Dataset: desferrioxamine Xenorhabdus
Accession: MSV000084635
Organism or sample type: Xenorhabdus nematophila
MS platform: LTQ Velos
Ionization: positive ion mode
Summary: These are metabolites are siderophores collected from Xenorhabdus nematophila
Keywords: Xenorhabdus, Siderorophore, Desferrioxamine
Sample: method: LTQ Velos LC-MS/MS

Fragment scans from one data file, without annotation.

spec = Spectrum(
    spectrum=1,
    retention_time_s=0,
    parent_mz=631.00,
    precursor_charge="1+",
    Mz=np.array([198.9861, 240.0713, 245.0606, 263.0277, 310.1041, 351.1858, 356.1531, 369.1326, 374.1035, 392.0738, 411.0499, 451.1344, 466.1222, 484.0862, 549.1198, 565.1404, 567.1259, 595.1383, 613.1307, 614.0969]),
    abundance=np.array([5.7, 1.3, 1.9, 100.0, 1.0, 3.2, 1.2, 4.6, 21.4, 5.2, 1.1, 1.6, 6.8, 1.0, 2.0, 1.4, 44.2, 1.0, 22.8, 1.1])
)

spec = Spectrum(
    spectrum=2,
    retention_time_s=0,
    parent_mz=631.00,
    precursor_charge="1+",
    Mz=np.array([198.9588, 240.1223, 245.0428, 263.0128, 310.0900, 328.1266, 351.1430, 356.0750, 369.0753, 374.0610, 392.0492, 412.0313, 451.0113, 466.0470, 549.1345, 565.0824, 567.0721, 595.0344, 613.0521, 614.1183]),
    abundance=np.array([5.5, 1.7, 1.6, 100.0, 1.4, 1.2, 3.2, 1.4, 5.6, 21.5, 4.7, 1.6, 1.2, 6.1, 2.9, 1.1, 44.9, 1.3, 23.7, 1.3])
)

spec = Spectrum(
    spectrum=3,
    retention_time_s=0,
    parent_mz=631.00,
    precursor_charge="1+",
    Mz=np.array([198.9805, 208.9759, 222.0282, 233.0157, 240.0901, 245.0034, 263.0270, 351.1103, 356.0446, 369.0757, 374.0366, 392.0721, 412.0713, 451.1959, 466.1131, 549.0657, 565.0875, 567.0430, 567.6725, 595.0385, 613.0432, 614.0259]),
    abundance=np.array([5.4, 1.0, 1.0, 1.1, 1.8, 2.3, 100.0, 3.3, 1.5, 4.6, 21.1, 6.2, 1.7, 1.1, 6.4, 1.8, 1.5, 40.3, 2.1, 1.3, 21.9, 1.6])
)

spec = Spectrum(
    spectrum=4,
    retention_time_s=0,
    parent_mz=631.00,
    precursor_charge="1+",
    Mz=np.array([198.9775, 240.0019, 244.9617, 262.9983, 351.0978, 369.0711, 374.0250, 392.0116, 466.0693, 549.0342, 565.0211, 567.0274, 595.0576, 613.0276, 613.8351]),
    abundance=np.array([5.6, 1.5, 2.3, 100.0, 3.4, 4.5, 19.0, 4.7, 5.8, 2.7, 1.1, 43.9, 1.2, 23.0, 1.9])
)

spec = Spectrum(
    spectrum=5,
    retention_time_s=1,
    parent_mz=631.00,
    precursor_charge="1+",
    Mz=np.array([198.9619, 240.1227, 245.0262, 263.0334, 328.1735, 351.0970, 356.0741, 369.1311, 374.0515, 381.1519, 392.0486, 411.1226, 412.0884, 451.0708, 466.0740, 549.0756, 565.0695, 567.0823, 595.1650, 613.0832, 614.0381]),
    abundance=np.array([5.5, 2.0, 2.0, 100.0, 1.2, 3.3, 1.8, 4.6, 18.3, 1.1, 5.5, 1.1, 1.2, 1.2, 6.4, 2.1, 1.6, 45.1, 1.1, 22.9, 1.4])
)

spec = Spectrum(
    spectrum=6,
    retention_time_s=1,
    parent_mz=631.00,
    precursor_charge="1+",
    Mz=np.array([199.0523, 233.0454, 240.0994, 245.0564, 263.0056, 328.1788, 351.0963, 356.0814, 369.0580, 374.0619, 392.0384, 412.0696, 466.0781, 484.0444, 549.0629, 565.1057, 567.0591, 613.0751, 614.1532]),
    abundance=np.array([5.1, 1.1, 2.3, 1.5, 100.0, 1.2, 3.4, 1.6, 5.2, 18.3, 4.4, 1.8, 6.2, 1.1, 2.6, 1.2, 44.4, 24.1, 1.8])
)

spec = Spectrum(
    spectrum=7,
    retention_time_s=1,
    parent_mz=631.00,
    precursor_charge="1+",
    Mz=np.array([199.0008, 240.0866, 244.9847, 263.0166, 351.0931, 356.1138, 369.1157, 374.0678, 381.1379, 392.0567, 412.0945, 451.1649, 466.0888, 549.1470, 567.0879, 595.0707, 613.0896, 614.1309]),
    abundance=np.array([5.6, 1.6, 2.0, 100.0, 3.2, 1.2, 4.0, 21.1, 1.0, 4.0, 1.3, 1.2, 6.5, 2.4, 41.9, 1.1, 23.3, 1.8])
)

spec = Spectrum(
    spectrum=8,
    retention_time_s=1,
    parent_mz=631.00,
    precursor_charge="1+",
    Mz=np.array([199.0257, 240.0612, 244.9882, 262.9948, 310.0840, 351.1379, 356.0474, 369.1223, 374.0467, 381.1609, 392.0655, 411.0699, 412.0944, 448.1950, 466.0667, 549.0948, 565.1469, 567.0936, 567.7133, 595.1227, 613.1129, 614.0931]),
    abundance=np.array([6.8, 1.4, 1.6, 100.0, 1.3, 3.2, 1.4, 4.6, 20.4, 1.0, 5.7, 1.1, 1.6, 1.2, 7.0, 3.2, 1.8, 42.9, 2.5, 1.5, 23.0, 1.6])
)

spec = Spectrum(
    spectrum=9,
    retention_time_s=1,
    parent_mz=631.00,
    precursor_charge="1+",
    Mz=np.array([198.9685, 209.0188, 240.0151, 244.9941, 263.0405, 351.1196, 356.0253, 369.1895, 374.0635, 381.1166, 392.0952, 412.0703, 451.0663, 466.0963, 549.0991, 567.1001, 595.1051, 613.1121, 614.1565]),
    abundance=np.array([6.4, 1.1, 1.7, 2.3, 100.0, 3.0, 1.5, 4.8, 19.8, 1.2, 6.0, 1.7, 1.3, 5.9, 2.9, 45.3, 2.2, 25.1, 1.0])
)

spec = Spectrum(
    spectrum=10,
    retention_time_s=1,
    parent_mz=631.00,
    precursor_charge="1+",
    Mz=np.array([199.0388, 240.0375, 245.0332, 263.0002, 351.0584, 356.0400, 369.0905, 374.0558, 392.0611, 412.1326, 451.1347, 466.0804, 549.1027, 565.1171, 567.0667, 567.6670, 613.1162, 614.1353]),
    abundance=np.array([5.0, 1.9, 2.3, 100.0, 3.6, 1.5, 5.1, 20.1, 5.5, 1.6, 1.3, 6.8, 2.3, 1.6, 45.5, 3.2, 21.5, 2.1])
)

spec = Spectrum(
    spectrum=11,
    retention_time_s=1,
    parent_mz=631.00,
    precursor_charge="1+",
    Mz=np.array([199.0053, 233.0478, 240.0876, 244.9985, 263.0417, 310.0082, 351.1149, 356.1126, 369.1121, 374.0559, 392.0497, 411.0700, 412.0450, 451.0555, 466.0771, 549.0353, 565.0731, 567.0757, 595.0732, 613.0860, 614.0812]),
    abundance=np.array([5.5, 1.2, 1.4, 2.1, 100.0, 1.2, 3.4, 1.3, 4.5, 18.6, 5.4, 1.3, 1.2, 1.2, 6.1, 2.7, 1.0, 45.4, 1.3, 22.8, 1.2])
)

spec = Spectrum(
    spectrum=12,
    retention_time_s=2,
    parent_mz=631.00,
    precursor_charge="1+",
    Mz=np.array([198.9903, 209.0307, 240.0854, 245.0172, 263.0276, 351.2063, 356.1588, 369.1091, 374.0812, 392.0616, 412.0221, 466.1649, 549.1211, 565.1130, 567.0601, 613.0978, 614.1180]),
    abundance=np.array([5.5, 1.3, 1.8, 2.0, 100.0, 3.4, 1.8, 4.9, 19.8, 5.5, 1.6, 6.2, 2.3, 1.4, 42.9, 22.1, 1.0])
)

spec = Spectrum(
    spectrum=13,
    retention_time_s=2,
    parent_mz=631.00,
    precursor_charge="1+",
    Mz=np.array([198.9972, 240.1205, 245.0138, 263.0193, 351.2059, 356.1504, 369.1085, 374.0571, 392.1130, 411.0736, 412.0504, 451.1163, 466.1010, 549.1099, 565.0740, 567.1266, 595.1565, 613.1154, 613.9583]),
    abundance=np.array([6.4, 1.5, 1.3, 100.0, 3.5, 1.7, 4.3, 18.7, 6.6, 1.0, 1.4, 1.1, 7.6, 2.7, 1.3, 48.3, 1.2, 22.6, 1.6])
)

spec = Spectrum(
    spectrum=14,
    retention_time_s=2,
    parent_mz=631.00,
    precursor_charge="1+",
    Mz=np.array([198.9849, 240.0370, 245.0854, 263.0422, 351.0973, 369.0783, 374.0698, 392.0945, 412.0716, 451.1445, 466.0799, 549.1046, 565.1104, 567.0787, 613.0807, 614.0842]),
    abundance=np.array([5.9, 1.6, 2.0, 100.0, 2.9, 4.5, 21.6, 5.1, 2.2, 1.2, 6.2, 2.3, 1.3, 43.6, 23.5, 1.8])
)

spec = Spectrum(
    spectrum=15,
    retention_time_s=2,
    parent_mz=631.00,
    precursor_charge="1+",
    Mz=np.array([198.9503, 240.1199, 245.0059, 263.0397, 351.0819, 369.1267, 374.0865, 381.1343, 392.0687, 411.0097, 412.0396, 466.0862, 549.0725, 565.0962, 567.0890, 613.0973]),
    abundance=np.array([4.8, 1.9, 1.9, 100.0, 3.6, 4.7, 20.5, 1.0, 5.2, 1.2, 1.6, 7.6, 2.9, 1.4, 43.8, 22.4])
)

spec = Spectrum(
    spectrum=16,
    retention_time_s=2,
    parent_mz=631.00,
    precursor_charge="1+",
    Mz=np.array([198.9434, 240.0275, 245.0868, 263.0280, 328.1602, 351.0716, 356.1041, 369.0550, 374.0374, 392.0258, 411.1179, 412.0527, 466.0436, 549.1127, 565.0461, 567.0396, 613.0534, 614.0472]),
    abundance=np.array([4.8, 1.8, 2.1, 100.0, 1.1, 3.5, 1.6, 5.1, 20.0, 5.4, 1.3, 1.5, 6.4, 1.8, 1.5, 47.1, 22.9, 1.1])
)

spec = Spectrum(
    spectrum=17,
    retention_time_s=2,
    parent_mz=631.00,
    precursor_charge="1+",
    Mz=np.array([198.9749, 233.0077, 240.0472, 245.1061, 263.0268, 351.0992, 356.1172, 369.0888, 374.0985, 392.0385, 412.0378, 466.0960, 484.1002, 549.0719, 565.0588, 567.0734, 595.0599, 613.0724, 614.0415]),
    abundance=np.array([5.5, 1.0, 1.4, 1.8, 100.0, 3.5, 1.6, 4.9, 19.5, 5.0, 1.6, 5.3, 1.1, 3.2, 1.1, 46.2, 1.1, 22.2, 1.5])
)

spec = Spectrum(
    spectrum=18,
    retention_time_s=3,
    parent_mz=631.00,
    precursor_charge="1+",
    Mz=np.array([198.9757, 240.0321, 245.0541, 263.0166, 328.1885, 351.0595, 356.1469, 369.0934, 374.0764, 392.0699, 411.1370, 412.0505, 451.0707, 466.0326, 549.1337, 567.0767, 613.0947]),
    abundance=np.array([4.9, 1.3, 1.6, 100.0, 1.0, 2.7, 1.1, 3.8, 20.0, 5.7, 1.2, 1.1, 1.4, 5.5, 2.3, 43.0, 21.0])
)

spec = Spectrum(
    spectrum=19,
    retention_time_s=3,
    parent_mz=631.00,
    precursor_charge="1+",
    Mz=np.array([198.9947, 232.9993, 240.0154, 244.9966, 263.0430, 351.2134, 356.1565, 369.1450, 374.0850, 392.0913, 411.1192, 412.1136, 426.0479, 451.2040, 466.1402, 484.1072, 549.0986, 565.0803, 567.1470, 595.1554, 613.1274]),
    abundance=np.array([5.4, 1.1, 1.6, 1.9, 100.0, 2.9, 1.3, 5.2, 21.3, 5.5, 1.1, 1.6, 1.3, 1.1, 7.1, 1.0, 2.6, 1.3, 51.8, 1.3, 23.8])
)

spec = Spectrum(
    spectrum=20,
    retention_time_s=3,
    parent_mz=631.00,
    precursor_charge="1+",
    Mz=np.array([199.0032, 240.0485, 245.0118, 263.0116, 328.0824, 351.1019, 356.1347, 369.1512, 374.0748, 381.1165, 392.0805, 411.1061, 412.0870, 466.0990, 549.0541, 565.0924, 567.0698, 595.0643, 613.0933, 614.1172]),
    abundance=np.array([5.2, 1.6, 1.7, 100.0, 1.0, 2.8, 1.6, 4.6, 19.5, 1.1, 4.4, 1.5, 1.5, 6.0, 2.3, 1.3, 44.9, 1.3, 23.6, 1.3])
)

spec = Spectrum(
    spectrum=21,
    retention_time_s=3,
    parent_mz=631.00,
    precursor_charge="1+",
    Mz=np.array([198.9788, 240.0620, 245.1190, 263.0083, 351.1041, 356.0478, 369.0983, 374.0665, 392.0608, 412.0467, 466.0922, 549.0834, 565.0255, 567.0748, 613.1172, 614.1045]),
    abundance=np.array([4.8, 1.4, 2.1, 100.0, 3.3, 1.2, 4.4, 17.7, 5.6, 1.7, 6.0, 2.6, 1.1, 42.1, 23.4, 1.2])
)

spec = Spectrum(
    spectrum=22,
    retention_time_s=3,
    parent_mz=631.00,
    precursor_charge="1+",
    Mz=np.array([199.0226, 240.0532, 244.9762, 263.0241, 351.0506, 356.0332, 369.0869, 374.0278, 392.0312, 450.9775, 466.0461, 549.0768, 565.0648, 567.0562, 613.0814, 614.1312]),
    abundance=np.array([4.8, 1.4, 1.6, 100.0, 3.3, 1.4, 4.9, 19.8, 5.5, 1.2, 7.0, 3.0, 1.5, 47.4, 20.6, 1.1])
)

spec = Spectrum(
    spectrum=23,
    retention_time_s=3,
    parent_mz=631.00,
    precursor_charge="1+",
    Mz=np.array([199.0204, 240.0697, 245.0383, 263.0540, 351.1746, 369.1063, 374.0892, 381.0776, 392.0287, 451.0789, 466.1017, 549.0542, 565.0840, 567.0852, 595.0996, 613.0936]),
    abundance=np.array([5.5, 1.4, 2.3, 100.0, 2.9, 4.7, 18.8, 1.1, 5.7, 1.2, 6.8, 2.6, 1.7, 41.7, 1.1, 21.8])
)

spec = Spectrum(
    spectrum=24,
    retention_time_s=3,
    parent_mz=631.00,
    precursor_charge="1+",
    Mz=np.array([199.0157, 209.0437, 240.1440, 245.0908, 263.0854, 351.1335, 356.1222, 369.1165, 374.1049, 392.0637, 451.1197, 466.1223, 549.0923, 565.0798, 567.1122, 613.1360, 614.0442]),
    abundance=np.array([5.7, 1.2, 1.8, 1.8, 100.0, 3.4, 1.0, 4.3, 19.7, 5.4, 1.4, 6.7, 3.0, 1.7, 44.9, 21.6, 1.1])
)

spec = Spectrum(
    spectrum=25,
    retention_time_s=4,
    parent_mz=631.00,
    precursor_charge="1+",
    Mz=np.array([198.9578, 240.1012, 245.0083, 263.0388, 351.0651, 356.0713, 369.1281, 374.0334, 392.0593, 451.0182, 466.0940, 549.0640, 565.0645, 567.0781, 613.0588]),
    abundance=np.array([5.6, 1.5, 2.0, 100.0, 2.7, 1.7, 4.5, 18.3, 5.4, 1.1, 7.9, 2.9, 1.2, 44.0, 20.4])
)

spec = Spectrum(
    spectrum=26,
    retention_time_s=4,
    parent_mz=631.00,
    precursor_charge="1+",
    Mz=np.array([198.9803, 245.0162, 262.9891, 351.0536, 356.0303, 369.0699, 373.9977, 392.0333, 451.0863, 466.0216, 549.0554, 565.0739, 567.0276, 613.0600, 614.0092]),
    abundance=np.array([6.0, 2.1, 100.0, 4.1, 1.5, 4.3, 16.9, 4.5, 1.1, 6.5, 2.7, 1.1, 40.3, 20.2, 1.1])
)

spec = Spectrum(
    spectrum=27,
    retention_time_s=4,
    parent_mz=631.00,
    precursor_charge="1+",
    Mz=np.array([198.9817, 240.0980, 245.0272, 263.0131, 351.1557, 356.1227, 369.0773, 374.0522, 392.0325, 451.0741, 466.0889, 484.1458, 549.0378, 567.0809, 595.0994, 613.0740, 614.0568]),
    abundance=np.array([6.4, 1.7, 2.2, 100.0, 2.9, 1.5, 3.5, 17.6, 5.1, 1.4, 6.1, 1.2, 1.9, 41.0, 1.2, 21.9, 1.1])
)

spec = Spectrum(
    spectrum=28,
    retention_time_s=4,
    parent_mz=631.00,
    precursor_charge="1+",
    Mz=np.array([199.0219, 209.0490, 222.0560, 240.1056, 245.0621, 263.0643, 351.1445, 356.1436, 369.1428, 374.0891, 392.0702, 451.1541, 466.1137, 549.0775, 565.1117, 567.0627, 567.6696, 595.1400, 613.1117]),
    abundance=np.array([5.8, 1.0, 1.1, 1.9, 2.1, 100.0, 3.4, 1.2, 4.6, 20.4, 5.2, 1.3, 5.6, 2.6, 1.2, 41.7, 1.4, 1.3, 24.0])
)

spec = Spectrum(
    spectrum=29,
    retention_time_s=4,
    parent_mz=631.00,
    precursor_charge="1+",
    Mz=np.array([199.0110, 222.0290, 240.0960, 245.0273, 263.0667, 310.0688, 328.1906, 351.1306, 356.0802, 369.1244, 374.0657, 392.0856, 451.1130, 466.1073, 484.1872, 549.0945, 565.1060, 567.1210, 613.1138, 614.0284]),
    abundance=np.array([6.2, 1.4, 1.5, 2.6, 100.0, 1.0, 1.1, 4.5, 1.1, 4.4, 22.5, 6.3, 1.1, 7.7, 1.2, 2.9, 1.5, 49.5, 23.2, 1.4])
)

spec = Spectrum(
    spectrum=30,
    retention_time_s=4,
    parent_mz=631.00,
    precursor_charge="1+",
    Mz=np.array([198.9702, 240.0441, 245.0744, 263.0301, 351.1409, 356.0195, 369.1516, 374.0675, 392.0703, 451.0844, 466.1064, 484.1207, 549.0773, 567.0947, 613.0947, 614.0818]),
    abundance=np.array([5.4, 2.0, 1.9, 100.0, 3.6, 1.0, 4.1, 20.4, 5.4, 1.1, 6.7, 1.4, 2.6, 45.6, 24.9, 1.5])
)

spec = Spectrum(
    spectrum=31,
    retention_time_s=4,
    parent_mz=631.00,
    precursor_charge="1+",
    Mz=np.array([198.9700, 240.0709, 245.0105, 263.0177, 351.1393, 356.1208, 369.0989, 374.0801, 392.0872, 448.1492, 451.1146, 466.0938, 549.0549, 565.0149, 567.0655, 567.6796, 595.1281, 613.1208]),
    abundance=np.array([4.7, 1.4, 1.8, 100.0, 3.8, 1.7, 3.6, 21.1, 4.8, 1.1, 1.0, 6.8, 2.8, 1.1, 43.7, 1.8, 1.2, 22.4])
)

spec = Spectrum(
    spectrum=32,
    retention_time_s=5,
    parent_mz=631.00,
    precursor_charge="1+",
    Mz=np.array([198.9684, 240.1183, 245.0497, 263.0048, 310.1180, 351.0620, 356.0772, 369.0899, 374.0414, 381.0338, 391.9929, 466.0627, 549.0509, 567.0502, 613.0526, 614.0699]),
    abundance=np.array([5.5, 1.7, 1.8, 100.0, 1.0, 3.3, 1.6, 3.8, 19.5, 1.0, 5.7, 6.0, 2.2, 40.2, 19.9, 1.2])
)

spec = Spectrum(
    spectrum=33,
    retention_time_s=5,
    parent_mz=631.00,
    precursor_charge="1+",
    Mz=np.array([198.9848, 233.1642, 240.1057, 245.0446, 263.0337, 351.0996, 356.0441, 369.1360, 374.0809, 392.0473, 451.0750, 466.1011, 549.0737, 565.0720, 567.1061, 595.1429, 613.1206, 614.1821]),
    abundance=np.array([5.6, 1.0, 1.8, 2.0, 100.0, 3.4, 1.5, 4.2, 20.5, 5.0, 1.2, 6.6, 2.6, 1.5, 44.5, 1.3, 23.0, 1.3])
)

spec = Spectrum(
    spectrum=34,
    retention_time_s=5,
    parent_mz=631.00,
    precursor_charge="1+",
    Mz=np.array([198.9982, 222.0751, 240.1267, 245.0915, 263.0273, 351.1244, 356.0748, 369.1447, 374.0971, 392.0983, 451.1748, 466.1310, 484.1919, 549.0918, 565.0312, 567.1035, 595.0327, 613.1210, 614.0537]),
    abundance=np.array([5.2, 1.2, 1.5, 1.6, 100.0, 3.0, 1.6, 3.6, 18.5, 4.9, 1.2, 5.1, 1.3, 3.0, 1.3, 44.3, 1.0, 21.1, 1.7])
)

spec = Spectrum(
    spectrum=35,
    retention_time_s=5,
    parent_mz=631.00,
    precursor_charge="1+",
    Mz=np.array([198.9536, 240.1268, 245.0179, 263.0283, 310.1262, 351.0410, 356.0383, 369.0734, 374.0385, 392.0338, 450.9981, 466.0570, 549.1246, 567.0583, 595.1018, 613.0625, 614.0397]),
    abundance=np.array([5.8, 1.5, 1.7, 100.0, 1.1, 3.6, 1.5, 3.8, 20.2, 4.8, 1.1, 6.7, 3.2, 43.6, 1.2, 19.8, 1.4])
)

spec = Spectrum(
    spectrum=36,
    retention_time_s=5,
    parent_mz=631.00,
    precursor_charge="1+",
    Mz=np.array([198.9680, 240.1015, 245.0783, 263.0381, 310.0956, 351.0981, 356.0936, 369.1314, 374.0628, 381.1724, 392.0713, 451.0449, 466.0905, 549.0369, 565.1832, 567.1129, 613.0895, 614.1311]),
    abundance=np.array([6.0, 1.6, 1.8, 100.0, 1.0, 3.3, 1.5, 4.6, 19.2, 1.1, 4.4, 1.0, 6.1, 2.8, 1.0, 42.0, 21.0, 1.4])
)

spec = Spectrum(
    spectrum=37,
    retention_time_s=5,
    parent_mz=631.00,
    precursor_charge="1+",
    Mz=np.array([198.9967, 240.0318, 244.9662, 263.0579, 310.0877, 351.1286, 356.0804, 369.1356, 374.0407, 392.0565, 451.0799, 466.0820, 549.0352, 565.0505, 567.0640, 613.0849, 614.0853]),
    abundance=np.array([5.4, 1.8, 1.5, 100.0, 1.5, 4.3, 1.3, 4.6, 16.5, 6.0, 1.2, 6.5, 2.5, 1.3, 43.2, 21.6, 1.5])
)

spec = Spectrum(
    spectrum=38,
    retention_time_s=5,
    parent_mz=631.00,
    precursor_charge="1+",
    Mz=np.array([199.0063, 240.0406, 245.0180, 263.0750, 328.2018, 351.1126, 356.2011, 369.1139, 374.0804, 392.0392, 466.0863, 484.0399, 549.1041, 565.1718, 567.1179, 595.1011, 613.1370, 614.1761]),
    abundance=np.array([6.7, 2.0, 2.2, 100.0, 1.1, 3.2, 1.7, 4.9, 19.0, 4.7, 5.8, 1.1, 2.3, 1.5, 45.7, 1.4, 21.8, 1.5])
)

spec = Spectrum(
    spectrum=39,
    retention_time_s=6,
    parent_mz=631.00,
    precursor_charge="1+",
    Mz=np.array([199.0068, 208.9700, 240.1151, 244.9773, 263.0324, 351.1372, 356.1309, 369.1238, 374.0608, 392.0502, 466.0837, 549.0100, 565.1798, 567.0872, 595.0588, 613.1083, 614.0566]),
    abundance=np.array([6.0, 1.0, 1.4, 2.0, 100.0, 2.9, 1.9, 5.3, 18.6, 4.6, 5.9, 2.7, 1.2, 44.6, 1.3, 22.2, 1.1])
)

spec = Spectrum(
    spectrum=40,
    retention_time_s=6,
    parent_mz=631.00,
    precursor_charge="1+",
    Mz=np.array([198.9956, 240.0089, 245.0270, 263.0197, 351.0802, 356.0656, 369.0657, 374.0452, 392.0759, 450.9622, 466.0800, 549.0514, 565.0862, 567.0417, 595.0493, 613.0776]),
    abundance=np.array([5.0, 1.7, 2.4, 100.0, 3.7, 1.9, 4.9, 20.9, 5.3, 1.2, 6.6, 2.2, 1.2, 43.8, 1.3, 22.2])
)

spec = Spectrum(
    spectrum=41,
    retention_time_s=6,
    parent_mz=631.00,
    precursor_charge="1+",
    Mz=np.array([198.9595, 209.0156, 233.0234, 240.0434, 244.9956, 263.0045, 351.0573, 356.1049, 369.1026, 374.0292, 392.0505, 466.0673, 549.0379, 565.0310, 567.0330, 613.0748]),
    abundance=np.array([5.9, 1.0, 1.3, 1.8, 2.4, 100.0, 3.2, 1.1, 4.7, 20.7, 5.5, 7.0, 2.6, 1.5, 47.3, 20.0])
)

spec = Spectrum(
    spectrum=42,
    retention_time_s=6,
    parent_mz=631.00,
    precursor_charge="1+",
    Mz=np.array([198.9637, 240.1103, 245.0022, 263.0149, 328.1440, 351.0806, 355.9872, 369.1490, 374.0680, 392.0154, 451.0504, 466.0836, 549.0591, 565.0541, 567.0637, 595.1053, 613.0679, 614.0743]),
    abundance=np.array([5.9, 1.7, 2.2, 100.0, 1.1, 2.9, 1.2, 4.7, 19.9, 4.4, 1.3, 6.0, 2.4, 1.2, 45.8, 1.4, 21.8, 1.1])
)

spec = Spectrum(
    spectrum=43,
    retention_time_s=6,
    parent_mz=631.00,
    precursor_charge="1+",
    Mz=np.array([198.9528, 222.0636, 240.1054, 244.9745, 262.9885, 310.0438, 351.0715, 356.1393, 369.0795, 374.0504, 392.0120, 466.0492, 549.0287, 565.0640, 567.0233, 613.0329, 614.0240]),
    abundance=np.array([5.1, 1.1, 2.1, 1.8, 100.0, 1.1, 3.1, 1.2, 3.7, 18.6, 6.0, 7.2, 2.4, 1.0, 41.7, 20.8, 1.3])
)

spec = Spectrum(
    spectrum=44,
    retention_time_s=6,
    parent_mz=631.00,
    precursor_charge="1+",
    Mz=np.array([198.9877, 240.0206, 245.0016, 262.9979, 351.0803, 356.1224, 369.0950, 374.0660, 392.0683, 466.0648, 484.1798, 549.0729, 565.0737, 567.0662, 567.7095, 613.0920, 614.1748]),
    abundance=np.array([5.4, 2.1, 2.1, 100.0, 2.8, 1.6, 4.4, 18.5, 5.0, 6.4, 1.1, 2.9, 1.3, 46.4, 2.8, 23.8, 1.3])
)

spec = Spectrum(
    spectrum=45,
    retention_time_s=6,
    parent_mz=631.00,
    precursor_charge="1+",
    Mz=np.array([198.9548, 233.0466, 240.0512, 245.0826, 263.0048, 351.1012, 356.0725, 369.0752, 374.0889, 392.0689, 466.0746, 549.0457, 565.0067, 567.0539, 613.0620, 614.0018]),
    abundance=np.array([5.2, 1.1, 1.9, 2.0, 100.0, 3.0, 1.5, 3.7, 20.6, 5.0, 6.2, 2.8, 1.4, 44.8, 19.3, 1.4])
)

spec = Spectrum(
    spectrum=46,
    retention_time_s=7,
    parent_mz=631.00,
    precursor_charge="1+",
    Mz=np.array([198.9799, 240.0488, 245.0642, 263.0081, 351.1105, 356.1434, 369.0959, 374.0785, 392.0205, 412.1331, 451.1629, 466.1122, 549.0600, 565.0728, 567.1000, 595.0961, 613.1086, 613.9779]),
    abundance=np.array([5.4, 2.2, 2.2, 100.0, 2.8, 1.4, 4.3, 20.1, 6.0, 1.0, 1.1, 7.4, 2.8, 1.6, 44.8, 1.3, 22.6, 1.8])
)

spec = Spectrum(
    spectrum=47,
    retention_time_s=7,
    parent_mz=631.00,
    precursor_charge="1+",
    Mz=np.array([198.9944, 240.0544, 245.0328, 263.0228, 328.1389, 351.0647, 356.1190, 369.0791, 374.0529, 392.0438, 466.1028, 548.9976, 567.0568, 613.0773, 614.1324]),
    abundance=np.array([4.9, 1.5, 1.8, 100.0, 1.2, 3.1, 1.4, 4.3, 19.5, 4.9, 6.2, 2.3, 42.1, 22.7, 1.2])
)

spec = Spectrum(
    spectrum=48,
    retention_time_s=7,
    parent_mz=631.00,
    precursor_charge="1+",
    Mz=np.array([198.9621, 240.0638, 245.0808, 263.0103, 351.1550, 356.0439, 369.0839, 374.0828, 392.0552, 466.0870, 484.1071, 549.0195, 565.1013, 567.0666, 595.0955, 613.0650, 614.1404]),
    abundance=np.array([5.8, 1.7, 2.2, 100.0, 4.2, 1.6, 4.7, 18.8, 5.7, 7.4, 1.3, 2.3, 1.7, 44.9, 1.3, 23.9, 1.8])
)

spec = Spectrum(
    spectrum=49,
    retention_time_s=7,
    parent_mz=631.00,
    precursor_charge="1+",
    Mz=np.array([198.9558, 232.9271, 240.0652, 244.9971, 263.0075, 351.0542, 356.1450, 369.0574, 374.0557, 392.0388, 451.0308, 466.0407, 549.1021, 565.1051, 567.0500, 595.0155, 613.0292]),
    abundance=np.array([5.6, 1.0, 2.0, 1.7, 100.0, 4.0, 1.3, 4.7, 19.7, 4.7, 1.3, 5.1, 1.9, 1.3, 43.6, 1.4, 22.0])
)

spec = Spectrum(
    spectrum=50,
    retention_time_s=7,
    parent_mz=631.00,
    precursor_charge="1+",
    Mz=np.array([199.0065, 240.0881, 245.0844, 263.0439, 351.1288, 353.1568, 356.0672, 369.0904, 374.0856, 392.0959, 466.0833, 484.1891, 549.0841, 567.1052, 595.1360, 613.1589, 614.1792]),
    abundance=np.array([6.0, 1.7, 2.1, 100.0, 3.1, 1.1, 1.2, 4.1, 18.6, 4.4, 6.4, 1.1, 2.5, 43.4, 1.1, 21.1, 1.3])
)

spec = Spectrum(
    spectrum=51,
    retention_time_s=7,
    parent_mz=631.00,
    Mz=np.array([198.9621, 233.0357, 240.1191, 244.9753, 263.0249, 310.0993, 351.0921, 356.0699, 369.0767, 374.0383, 392.0358, 448.1245, 451.1062, 466.1394, 549.0509, 565.0618, 567.0635, 613.0720]),
    abundance=np.array([6.1, 1.3, 1.6, 1.8, 100.0, 1.1, 3.7, 1.8, 4.0, 19.7, 5.0, 1.2, 1.1, 7.3, 2.7, 1.4, 44.3, 21.5])
)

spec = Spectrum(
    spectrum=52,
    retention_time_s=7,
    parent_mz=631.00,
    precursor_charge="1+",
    Mz=np.array([198.9902, 240.0476, 244.9027, 263.0323, 328.1114, 351.0767, 356.1143, 369.0507, 374.0350, 392.0756, 451.0552, 466.0804, 549.0282, 565.1442, 567.0686, 613.0577, 614.0570]),
    abundance=np.array([5.0, 1.7, 1.5, 100.0, 1.2, 3.9, 1.5, 4.0, 20.6, 6.1, 1.1, 7.2, 2.1, 1.5, 43.7, 20.9, 1.2])
)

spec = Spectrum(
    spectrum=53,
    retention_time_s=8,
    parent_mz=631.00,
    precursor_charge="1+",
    Mz=np.array([198.9405, 222.0798, 240.0799, 244.9250, 263.0444, 351.1682, 356.0499, 369.0800, 374.0578, 392.0213, 466.0714, 549.0193, 567.0298, 567.6414, 613.0383, 613.9572]),
    abundance=np.array([6.3, 1.0, 1.9, 2.0, 100.0, 3.5, 1.3, 3.6, 20.8, 6.1, 6.8, 1.6, 42.0, 1.8, 20.8, 1.1])
)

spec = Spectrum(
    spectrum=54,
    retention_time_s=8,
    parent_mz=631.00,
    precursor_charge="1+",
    Mz=np.array([198.9878, 222.0498, 240.1097, 245.0005, 263.0084, 351.0718, 356.0831, 369.0808, 374.0356, 381.1708, 392.0429, 466.0864, 549.0171, 565.1017, 567.0456, 567.7920, 595.1091, 613.0841, 614.0480]),
    abundance=np.array([5.8, 1.1, 1.5, 1.8, 100.0, 3.6, 1.2, 4.7, 20.8, 1.2, 4.6, 6.6, 2.5, 1.3, 46.1, 1.3, 1.2, 24.5, 1.5])
)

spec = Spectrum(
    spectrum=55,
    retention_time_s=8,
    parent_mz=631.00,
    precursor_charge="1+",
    Mz=np.array([199.0131, 240.1072, 245.1089, 263.0470, 328.2030, 351.2281, 356.1030, 369.1414, 374.1008, 392.0854, 451.1865, 466.1126, 549.0832, 565.1006, 567.1132, 613.1083, 614.1533]),
    abundance=np.array([5.3, 1.8, 1.6, 100.0, 1.0, 3.6, 1.5, 4.2, 20.3, 5.8, 1.2, 7.0, 2.2, 1.5, 45.2, 22.1, 1.0])
)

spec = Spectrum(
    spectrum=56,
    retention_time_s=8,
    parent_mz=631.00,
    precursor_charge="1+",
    Mz=np.array([198.9826, 240.0713, 244.9867, 263.0515, 351.0878, 356.0446, 369.2040, 374.0445, 392.0834, 466.2007, 549.0529, 565.0957, 567.1107, 613.1189, 614.1660]),
    abundance=np.array([5.9, 1.8, 2.2, 100.0, 3.1, 1.2, 3.8, 17.9, 5.8, 6.0, 3.0, 1.2, 42.8, 20.7, 1.3])
)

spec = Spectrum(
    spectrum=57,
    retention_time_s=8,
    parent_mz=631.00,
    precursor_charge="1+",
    Mz=np.array([198.9675, 208.9569, 240.1545, 245.0742, 263.0371, 351.1027, 356.0942, 369.1213, 374.0704, 392.1022, 451.0689, 466.1081, 549.1830, 565.0811, 567.0823, 567.7432, 613.1293]),
    abundance=np.array([5.6, 1.0, 1.2, 1.6, 100.0, 3.1, 1.3, 3.9, 19.5, 4.7, 1.2, 6.5, 3.0, 1.0, 41.9, 2.1, 22.1])
)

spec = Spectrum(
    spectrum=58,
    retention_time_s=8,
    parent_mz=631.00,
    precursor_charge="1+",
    Mz=np.array([198.9909, 233.0705, 240.1038, 245.0116, 263.0455, 351.1132, 356.0806, 369.1021, 374.0754, 392.0914, 466.1022, 549.1331, 565.1228, 567.1166, 595.1135, 613.1408, 614.1154]),
    abundance=np.array([5.5, 1.0, 1.6, 2.1, 100.0, 3.6, 1.7, 4.7, 19.4, 6.2, 6.5, 3.3, 1.3, 46.3, 1.3, 23.9, 1.0])
)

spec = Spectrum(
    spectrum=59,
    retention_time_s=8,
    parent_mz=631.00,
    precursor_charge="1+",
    Mz=np.array([199.0247, 240.0738, 245.0884, 263.0269, 351.2183, 356.1186, 369.2106, 374.0936, 392.1146, 451.0665, 466.1340, 549.0826, 565.0730, 567.1489, 613.1449, 614.1483]),
    abundance=np.array([5.5, 2.1, 2.3, 100.0, 3.0, 1.6, 5.6, 19.1, 6.0, 1.4, 6.4, 2.4, 1.6, 47.1, 23.0, 1.1])
)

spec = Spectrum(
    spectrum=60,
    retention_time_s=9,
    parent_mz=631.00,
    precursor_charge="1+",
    Mz=np.array([198.9641, 209.0200, 240.0316, 245.0035, 263.0326, 328.1045, 351.0880, 356.1214, 369.1002, 374.1008, 392.0988, 466.0911, 549.1788, 565.0487, 567.0796, 567.6907, 613.1082, 614.1868]),
    abundance=np.array([5.2, 1.0, 1.1, 1.9, 100.0, 1.1, 3.1, 1.9, 4.4, 19.9, 5.5, 6.0, 2.6, 1.7, 41.6, 2.9, 20.0, 1.4])
)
